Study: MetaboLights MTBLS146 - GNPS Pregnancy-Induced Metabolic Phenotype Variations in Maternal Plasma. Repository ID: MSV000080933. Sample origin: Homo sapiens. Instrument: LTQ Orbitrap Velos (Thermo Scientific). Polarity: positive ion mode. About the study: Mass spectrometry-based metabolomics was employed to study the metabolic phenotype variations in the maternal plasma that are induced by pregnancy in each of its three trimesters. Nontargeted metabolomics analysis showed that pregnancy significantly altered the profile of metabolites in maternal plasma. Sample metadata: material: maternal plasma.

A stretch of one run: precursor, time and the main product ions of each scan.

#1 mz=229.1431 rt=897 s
n | mass/charge | Rel. Int.
---: | ---: | ---:
1 | 111.081 | 80
2 | 129.101 | 391
3 | 141.175 | 41
4 | 147.107 | 482
5 | 187.134 | 32
6 | 193.106 | 114
7 | 197.126 | 76
8 | 199.072 | 62
9 | 201.095 | 34
10 | 211.123 | 999

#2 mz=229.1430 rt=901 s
n | mass/charge | Rel. Int.
---: | ---: | ---:
1 | 111.099 | 60
2 | 129.104 | 374
3 | 141.169 | 45
4 | 147.069 | 467
5 | 187.101 | 26
6 | 193.141 | 119
7 | 197.064 | 80
8 | 199.005 | 79
9 | 201.149 | 20
10 | 211.150 | 999

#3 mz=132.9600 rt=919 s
n | mass/charge | Rel. Int.
---: | ---: | ---:
1 | 87.035 | 107
2 | 88.095 | 33
3 | 88.973 | 999
4 | 90.040 | 29
5 | 101.022 | 559
6 | 105.028 | 75
7 | 115.137 | 15
8 | 119.018 | 20

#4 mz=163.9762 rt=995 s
n | mass/charge | Rel. Int.
---: | ---: | ---:
1 | 104.074 | 14
2 | 118.013 | 189
3 | 119.046 | 26
4 | 131.071 | 14
5 | 131.961 | 999
6 | 133.089 | 28
7 | 133.970 | 454
8 | 135.061 | 45
9 | 136.041 | 35
10 | 149.962 | 19

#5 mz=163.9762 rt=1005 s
n | mass/charge | Rel. Int.
---: | ---: | ---:
1 | 114.062 | 23
2 | 118.011 | 160
3 | 118.940 | 23
4 | 131.079 | 21
5 | 131.957 | 999
6 | 133.049 | 32
7 | 133.952 | 473
8 | 135.052 | 38
9 | 136.008 | 26
10 | 149.927 | 22

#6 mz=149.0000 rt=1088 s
n | mass/charge | Rel. Int.
---: | ---: | ---:
1 | 107.065 | 102
2 | 117.013 | 282
3 | 119.083 | 24
4 | 120.994 | 999
5 | 131.125 | 44
6 | 134.999 | 17

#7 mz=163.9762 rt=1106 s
n | mass/charge | Rel. Int.
---: | ---: | ---:
1 | 103.990 | 20
2 | 113.945 | 15
3 | 117.982 | 194
4 | 118.941 | 23
5 | 131.988 | 999
6 | 133.052 | 24
7 | 133.946 | 476
8 | 135.053 | 22
9 | 136.060 | 27
10 | 150.057 | 28

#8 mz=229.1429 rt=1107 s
n | mass/charge | Rel. Int.
---: | ---: | ---:
1 | 83.107 | 57
2 | 111.089 | 70
3 | 129.102 | 379
4 | 141.094 | 46
5 | 147.087 | 439
6 | 193.119 | 125
7 | 197.101 | 56
8 | 198.984 | 33
9 | 211.116 | 999
10 | 211.777 | 35

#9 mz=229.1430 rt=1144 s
n | mass/charge | Rel. Int.
---: | ---: | ---:
1 | 111.122 | 71
2 | 129.104 | 380
3 | 147.088 | 446
4 | 183.100 | 16
5 | 185.172 | 17
6 | 193.152 | 120
7 | 197.130 | 48
8 | 199.110 | 22
9 | 201.103 | 15
10 | 211.175 | 999

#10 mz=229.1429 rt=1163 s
n | mass/charge | Rel. Int.
---: | ---: | ---:
1 | 101.141 | 24
2 | 111.070 | 68
3 | 129.103 | 394
4 | 141.126 | 46
5 | 147.091 | 468
6 | 183.035 | 20
7 | 193.130 | 117
8 | 197.038 | 49
9 | 201.102 | 13
10 | 211.183 | 999
